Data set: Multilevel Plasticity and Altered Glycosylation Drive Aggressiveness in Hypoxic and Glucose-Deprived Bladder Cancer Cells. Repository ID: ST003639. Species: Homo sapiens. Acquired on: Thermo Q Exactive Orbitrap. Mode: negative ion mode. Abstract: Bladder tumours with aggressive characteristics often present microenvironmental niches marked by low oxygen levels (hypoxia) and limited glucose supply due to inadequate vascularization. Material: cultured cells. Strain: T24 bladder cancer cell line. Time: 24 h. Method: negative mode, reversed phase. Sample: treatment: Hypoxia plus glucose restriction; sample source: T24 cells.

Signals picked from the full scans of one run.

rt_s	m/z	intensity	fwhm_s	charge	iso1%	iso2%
241	105.935	2.5e5	278	-	-	-
241	236.969	1.5e5	177	-	-	-
241	385.077	1.0e5	5	-	-	-
241	328.886	9.9e4	156	-	-	-
241	238.859	6.9e4	18	-	-	-
241	218.932	6.8e4	9	-	-	-
241	146.024	6.5e4	21	-	-	-
241	217.866	6.2e4	9	-	-	-
243	297.932	8.2e4	21	-	-	-
243	187.929	7.7e4	33	-	-	-
243	139.977	7.2e4	5	-	-	-
243	198.908	6.3e4	7	-	-	-
243	99.008	5.9e4	12	-	-	-
244	318.799	1.1e5	209	-	-	-
244	268.920	9.4e4	139	-	-	-
244	246.927	7.7e4	22	-	-	-
244	341.819	5.8e4	16	-	-	-
245	298.836	4.7e5	250	-	-	-
245	293.905	2.2e5	237	-	-	-
245	352.871	9.9e4	158	-	-	-
245	313.822	6.8e4	13	-	-	-
245	214.964	6.5e4	29	-	-	-
245	189.870	5.7e4	7	-	-	-
246	144.943	4.6e5	297	-	-	-
246	380.867	2.6e5	175	-	-	-
246	125.016	1.4e5	5	-	-	-
246	79.956	1.3e5	300	-	-	-
246	321.874	1.0e5	157	-	-	-
246	358.974	7.7e4	69	-	-	-
246	149.912	6.8e4	27	-	-	-
246	121.906	6.6e4	8	-	-	-
248	278.944	1.9e5	200	-	-	-
248	407.793	6.5e4	9	-	-	-
248	275.881	6.1e4	8	-	-	-
249	191.932	2.6e5	271	-	-	-
249	408.790	1.0e5	196	-	-	-
249	283.876	8.2e4	110	-	-	-
250	197.118	1.3e5	8	-	-	-
250	187.854	7.2e4	8	-	-	-
252	195.070	3.0e5	8	-	-	-
252	306.870	2.5e5	243	-	-	-
252	314.819	1.9e5	200	-	-	-
252	147.938	1.7e5	275	-	-	-
252	269.937	1.4e5	170	-	-	-
252	196.926	1.3e5	247	-	-	-
252	341.848	1.2e5	170	-	-	-
252	305.083	1.0e5	5	-	-	-
252	403.833	9.9e4	148	-	-	-
252	161.933	8.2e4	73	-	-	-
252	103.039	8.0e4	46	-	-	-
252	214.796	7.4e4	20	-	-	-
252	449.849	7.3e4	20	-	-	-
252	192.950	7.3e4	30	-	-	-
252	192.910	5.8e4	8	-	-	-
253	316.802	1.7e5	222	-	-	-
253	242.900	1.5e5	264	-	-	-
253	278.854	1.5e5	221	-	-	-
253	174.964	1.2e5	88	-	-	-
253	252.830	1.1e5	212	-	-	-
253	178.985	1.1e5	8	-	-	-
253	334.865	9.5e4	76	-	-	-
253	296.841	9.2e4	142	-	-	-
253	187.869	8.6e4	29	-	-	-
253	290.804	7.5e4	29	-	-	-
253	101.924	7.4e4	52	-	-	-
253	163.839	7.4e4	44	-	-	-
254	385.846	2.5e5	243	-	-	-
254	321.890	1.7e5	183	-	-	-
254	188.093	1.4e5	5	-	-	-
254	372.240	1.1e5	5	-	-	-
254	239.129	1.0e5	8	-	-	-
254	329.846	8.2e4	30	-	-	-
256	466.818	4.1e5	191	-	-	-
256	167.107	1.5e5	8	-	-	-
256	305.910	7.3e4	17	-	-	-
256	123.008	6.6e4	21	-	-	-
257	312.856	2.1e5	194	-	-	-
257	298.131	1.0e5	5	-	-	-
257	309.868	7.5e4	16	-	-	-
257	538.749	7.4e4	18	-	-	-
257	174.933	7.2e4	16	-	-	-
257	378.846	7.0e4	10	-	-	-
258	296.831	7.1e4	20	-	-	-
258	333.793	6.5e4	24	-	-	-
258	272.960	5.4e4	8	-	-	-
260	250.859	2.1e5	245	-	-	-
260	456.789	1.5e5	179	-	-	-
260	299.825	8.6e4	95	-	-	-
261	307.868	5.7e5	266	-	-	-
262	388.108	2.7e5	7	-	-	-
262	359.093	1.5e5	5	-	-	-
262	337.893	8.1e4	72	-	-	-
262	296.983	7.1e4	13	-	-	-
262	214.964	7.0e4	16	-	-	-
262	238.859	6.9e4	20	-	-	-
263	372.135	4.3e5	7	-	-	-
263	310.165	2.9e5	7	-	-	-
263	278.154	2.4e5	7	-	-	-
263	326.130	1.9e5	7	-	-	-
263	348.162	1.8e5	7	-	-	-
263	472.060	1.5e5	7	-	-	-
263	332.074	1.5e5	5	-	-	-
263	168.931	9.0e4	144	-	-	-
263	169.907	8.8e4	63	-	-	-
263	134.914	8.3e4	8	-	-	-
263	187.929	7.6e4	16	-	-	-
263	197.964	6.7e4	10	-	-	-
263	165.939	6.5e4	21	-	-	-
263	166.051	6.3e4	13	-	-	-
265	306.939	6.4e5	217	-	-	-
265	456.239	3.4e5	7	-	-	-
265	193.051	1.0e5	5	-	-	-
265	216.885	9.6e4	101	-	-	-
265	178.986	9.0e4	44	-	-	-
265	218.970	8.9e4	55	-	-	-
265	241.145	8.6e4	9	-	-	-
265	187.870	8.1e4	20	-	-	-
265	186.873	7.1e4	25	-	-	-
265	222.875	6.7e4	8	-	-	-
266	317.034	3.2e5	7	-	-	-
266	143.901	2.7e5	305	-	-	-
266	301.062	2.0e5	8	-	-	-
266	316.870	8.0e4	50	-	-	-
266	294.983	7.5e4	8	-	-	-
266	212.958	7.1e4	8	-	-	-
267	201.150	8.5e4	7	-	-	-
267	310.873	8.5e4	27	-	-	-
267	178.971	7.6e4	20	-	-	-
267	281.856	5.8e4	9	-	-	-
269	173.118	5.4e5	8	-	-	-
269	357.063	2.6e5	7	-	-	-
269	201.113	1.6e5	9	-	-	-
269	146.944	8.5e4	179	-	-	-
269	285.910	8.1e4	16	-	-	-
269	179.041	7.2e4	16	-	-	-
269	169.887	6.3e4	18	-	-	-
270	347.045	1.0e5	5	-	-	-
270	329.846	9.8e4	9	-	-	-
270	329.235	9.4e4	5	-	-	-
270	316.826	7.4e4	26	-	-	-
270	240.830	6.8e4	29	-	-	-
270	249.870	6.2e4	12	-	-	-
271	418.896	7.5e4	21	-	-	-
271	538.749	7.1e4	12	-	-	-
273	227.129	1.0e5	7	-	-	-
273	334.866	9.7e4	130	-	-	-
273	424.785	6.9e4	10	-	-	-
273	372.990	6.9e4	8	-	-	-
273	195.939	6.6e4	9	-	-	-
273	275.881	5.3e4	10	-	-	-
274	100.953	9.9e4	128	-	-	-
274	464.824	8.0e4	93	-	-	-
274	99.008	6.3e4	12	-	-	-
275	152.035	6.3e5	10	-	-	-
275	230.987	8.8e4	7	-	-	-
275	268.919	8.5e4	33	-	-	-
275	518.834	8.0e4	60	-	-	-
275	159.982	7.7e4	20	-	-	-
275	315.806	7.6e4	55	-	-	-
275	299.825	7.3e4	48	-	-	-
276	276.915	4.9e5	268	-	-	-
276	178.916	4.1e5	270	-	-	-
276	491.121	4.1e5	7	-	-	-
276	465.821	1.8e5	186	-	-	-
276	308.899	1.5e5	261	-	-	-
276	199.134	1.1e5	55	-	-	-
276	534.806	8.7e4	82	-	-	-
276	198.908	7.9e4	17	-	-	-
276	169.874	6.9e4	13	-	-	-
278	136.932	1.6e5	191	-	-	-
278	384.848	9.8e4	55	-	-	-
278	178.924	8.9e4	67	-	-	-
278	328.837	7.3e4	54	-	-	-
278	196.944	6.7e4	13	-	-	-
278	313.822	5.9e4	9	-	-	-
279	188.933	5.1e5	289	-	-	-
279	203.937	1.9e5	296	-	-	-
279	339.840	1.1e5	194	-	-	-
279	369.843	9.8e4	157	-	-	-
279	175.018	8.5e4	102	-	-	-
279	214.965	6.4e4	5	-	-	-
279	124.983	5.4e4	13	-	-	-
280	318.892	1.8e5	187	-	-	-
280	378.847	8.7e4	43	-	-	-
280	311.871	8.5e4	75	-	-	-
280	75.008	7.1e4	80	-	-	-
280	449.849	7.0e4	55	-	-	-
280	187.929	7.0e4	10	-	-	-
280	296.831	6.6e4	25	-	-	-
280	308.935	5.7e4	14	-	-	-
282	340.837	4.3e5	253	-	-	-
282	174.948	1.4e5	167	-	-	-
282	396.790	1.2e5	182	-	-	-
282	103.039	8.7e4	29	-	-	-
283	289.797	1.6e5	188	-	-	-
283	191.929	1.5e5	275	-	-	-
283	290.894	1.2e5	272	-	-	-
283	237.077	1.2e5	5	-	-	-
283	308.886	8.6e4	82	-	-	-
283	318.908	8.1e4	61	-	-	-
283	188.853	6.9e4	16	-	-	-
284	370.870	5.1e5	186	-	-	-
284	450.846	3.3e5	187	-	-	-
284	314.829	1.5e5	242	-	-	-
284	276.898	9.8e4	165	-	-	-
284	134.914	7.8e4	45	-	-	-
284	171.871	6.7e4	13	-	-	-
286	386.843	4.7e5	247	-	-	-
286	181.900	1.2e5	381	-	-	-
286	226.971	1.1e5	179	-	-	-
286	320.903	9.2e4	172	-	-	-
286	281.856	7.9e4	12	-	-	-
286	372.989	6.8e4	16	-	-	-
286	171.066	6.7e4	24	-	-	-
287	238.916	2.4e5	253	-	-	-
287	215.010	9.3e4	391	-	-	-
287	322.918	7.7e4	48	-	-	-
288	310.859	6.4e5	201	-	-	-
288	160.976	3.9e5	389	-	-	-
288	176.960	1.8e5	186	-	-	-
288	242.909	1.3e5	293	-	-	-
288	352.852	1.2e5	234	-	-	-
288	118.965	1.1e5	345	-	-	-
288	159.066	8.3e4	18	-	-	-
288	221.843	6.5e4	13	-	-	-
290	229.145	3.6e5	8	-	-	-
290	359.995	1.6e5	5	-	-	-
290	266.886	1.3e5	245	-	-	-
290	214.891	1.3e5	13	-	-	-
290	342.825	1.2e5	211	-	-	-
290	187.869	9.2e4	34	-	-	-
290	305.919	8.4e4	30	-	-	-
290	299.836	8.3e4	102	-	-	-
290	329.846	7.8e4	39	-	-	-
290	169.887	6.7e4	12	-	-	-
291	213.917	1.3e5	246	-	-	-
291	241.145	1.0e5	21	-	-	-
291	142.868	6.3e4	8	-	-	-
291	324.792	5.4e4	10	-	-	-
292	132.991	6.8e4	21	-	-	-
292	222.864	6.1e4	17	-	-	-
294	405.865	9.6e4	131	-	-	-
294	235.961	8.7e4	54	-	-	-
294	195.939	6.5e4	13	-	-	-
294	239.129	6.2e4	13	-	-	-
295	300.833	1.6e5	218	-	-	-
295	102.922	1.6e5	358	-	-	-
295	303.913	1.3e5	330	-	-	-
295	397.027	1.3e5	7	-	-	-
295	214.891	1.1e5	7	-	-	-
295	243.904	1.0e5	174	-	-	-
295	387.860	9.5e4	132	-	-	-
295	277.916	8.9e4	149	-	-	-
295	538.749	7.8e4	10	-	-	-
295	229.964	5.7e4	8	-	-	-
296	258.917	4.0e5	276	-	-	-
296	256.193	2.8e5	8	-	-	-
296	241.911	2.1e5	285	-	-	-
296	190.935	8.4e4	73	-	-	-
296	150.915	8.3e4	128	-	-	-
296	187.868	7.6e4	24	-	-	-
296	255.823	7.3e4	25	-	-	-
296	305.911	7.0e4	37	-	-	-
297	262.860	2.4e5	217	-	-	-
297	317.823	1.6e5	153	-	-	-
297	292.892	1.4e5	89	-	-	-
297	161.884	1.1e5	114	-	-	-
297	289.939	1.0e5	330	-	-	-
297	387.843	7.9e4	33	-	-	-
297	211.908	7.8e4	13	-	-	-
297	341.837	7.3e4	7	-	-	-
297	101.924	7.0e4	33	-	-	-
297	185.082	6.4e4	14	-	-	-
299	232.925	2.1e5	347	-	-	-
299	324.858	2.1e5	131	-	-	-
299	354.868	1.6e5	162	-	-	-
299	254.942	1.0e5	92	-	-	-
299	306.860	7.7e4	30	-	-	-
299	249.870	6.8e4	24	-	-	-
299	149.913	6.2e4	9	-	-	-
299	169.887	6.1e4	10	-	-	-
300	197.020	1.5e5	8	-	-	-
300	310.895	1.1e5	212	-	-	-
300	225.909	1.1e5	266	-	-	-
301	386.256	2.9e5	5	-	-	-
301	176.962	1.6e5	13	-	-	-
301	196.921	1.5e5	275	-	-	-
301	224.980	1.5e5	9	-	-	-
301	127.112	1.2e5	7	-	-	-
301	214.891	1.2e5	7	-	-	-
301	252.904	1.0e5	137	-	-	-
301	232.915	9.1e4	197	-	-	-
301	187.929	6.3e4	12	-	-	-
303	232.880	2.0e5	270	-	-	-
303	330.808	1.6e5	241	-	-	-
303	212.916	1.4e5	286	-	-	-
303	360.841	1.0e5	92	-	-	-
303	186.873	7.5e4	31	-	-	-
303	333.793	5.9e4	14	-	-	-
304	139.112	2.0e5	8	-	-	-
304	215.165	1.9e5	8	-	-	-
304	248.016	8.6e4	5	-	-	-
304	392.850	7.4e4	37	-	-	-
304	313.831	5.6e4	20	-	-	-
305	179.071	1.3e5	8	-	-	-
305	174.949	1.2e5	35	-	-	-
305	440.816	1.1e5	182	-	-	-
305	213.150	1.1e5	7	-	-	-
305	214.872	1.1e5	8	-	-	-
305	142.868	6.2e4	16	-	-	-
307	357.827	1.3e5	165	-	-	-
307	322.892	1.1e5	90	-	-	-
307	174.894	8.7e4	86	-	-	-
307	187.854	8.2e4	48	-	-	-
308	290.804	7.8e4	13	-	-	-
308	375.817	7.2e4	24	-	-	-
308	83.024	6.9e4	34	-	-	-
308	159.066	6.4e4	8	-	-	-
309	227.129	2.0e5	9	-	-	-
311	297.172	2.4e5	9	-	-	-
311	226.966	1.2e5	197	-	-	-
311	144.111	6.3e4	16	-	-	-
311	235.973	5.6e4	12	-	-	-
312	372.990	7.5e4	16	-	-	-
312	185.082	7.2e4	5	-	-	-
312	156.030	6.5e4	12	-	-	-
312	534.806	6.4e4	7	-	-	-
313	187.134	2.6e5	9	-	-	-
313	371.870	7.4e4	16	-	-	-
313	305.911	6.5e4	14	-	-	-
313	123.008	5.5e4	10	-	-	-
314	501.260	5.0e5	8	1	21	-
314	474.241	4.7e5	7	-	-	-
314	630.201	3.3e5	8	-	-	-
314	188.895	2.4e5	316	-	-	-
314	476.237	1.6e5	5	-	-	-
314	536.231	1.4e5	5	-	-	-
314	274.892	9.1e4	99	-	-	-
314	305.919	7.4e4	24	-	-	-
314	148.942	7.2e4	45	-	-	-
314	218.881	5.6e4	7	-	-	-
316	176.952	1.2e5	329	-	-	-
316	226.913	1.1e5	215	-	-	-
316	163.951	6.7e4	16	-	-	-
316	222.875	6.5e4	9	-	-	-
317	324.865	1.1e5	158	-	-	-
317	438.858	9.0e4	56	-	-	-
317	213.150	7.3e4	5	-	-	-
318	230.882	5.7e5	303	-	-	-
318	176.961	1.6e5	21	-	-	-
318	369.873	1.1e5	155	-	-	-
318	467.836	1.1e5	115	-	-	-
318	156.895	9.6e4	201	-	-	-
318	464.823	7.2e4	10	-	-	-
318	427.319	7.2e4	9	-	-	-
318	190.935	6.6e4	14	-	-	-
320	175.959	5.5e5	386	-	-	-
320	321.906	3.6e5	154	-	-	-
320	166.051	2.5e5	10	-	-	-
320	315.182	1.7e5	7	-	-	-
320	211.134	1.1e5	27	-	-	-
320	175.951	8.3e4	191	-	-	-
320	103.039	8.2e4	289	-	-	-
320	240.830	5.3e4	13	-	-	-
321	172.958	5.2e5	433	-	-	-
321	309.862	1.2e5	127	-	-	-
321	454.822	1.0e5	124	-	-	-
321	187.869	8.0e4	22	-	-	-
321	169.887	6.7e4	12	-	-	-
321	316.870	6.7e4	9	-	-	-
322	225.927	5.3e5	112	-	-	-
322	327.849	2.2e5	179	-	-	-
322	174.964	1.1e5	22	-	-	-
324	298.944	2.0e5	8	-	-	-
324	267.849	9.5e4	67	-	-	-
324	222.900	7.7e4	95	-	-	-
325	159.878	6.4e5	394	-	-	-
325	143.909	2.0e5	233	-	-	-
325	214.898	1.2e5	10	-	-	-
325	174.969	1.2e5	9	-	-	-
325	187.869	1.0e5	17	-	-	-
326	182.897	6.5e5	306	-	-	-
326	601.184	5.6e5	9	-	-	-
326	598.250	5.4e5	9	1	34	-
326	206.922	5.1e5	366	-	-	-
326	265.878	4.8e5	14	-	-	-
326	243.161	4.8e5	8	-	-	-
326	714.154	4.8e5	9	-	-	-
326	125.898	4.4e5	241	-	-	-
326	138.906	4.3e5	256	-	-	-
326	528.296	3.7e5	8	-	-	-
326	940.532	3.3e5	5	1	45	-
326	913.513	3.3e5	5	1	30	-
326	536.284	2.9e5	9	-	-	-
326	604.199	2.9e5	9	-	-	-
326	590.255	2.6e5	7	-	-	-
326	174.865	2.6e5	14	-	-	-
326	568.231	2.3e5	7	-	-	-
326	205.923	2.3e5	222	-	-	-
326	130.874	2.0e5	13	-	-	-
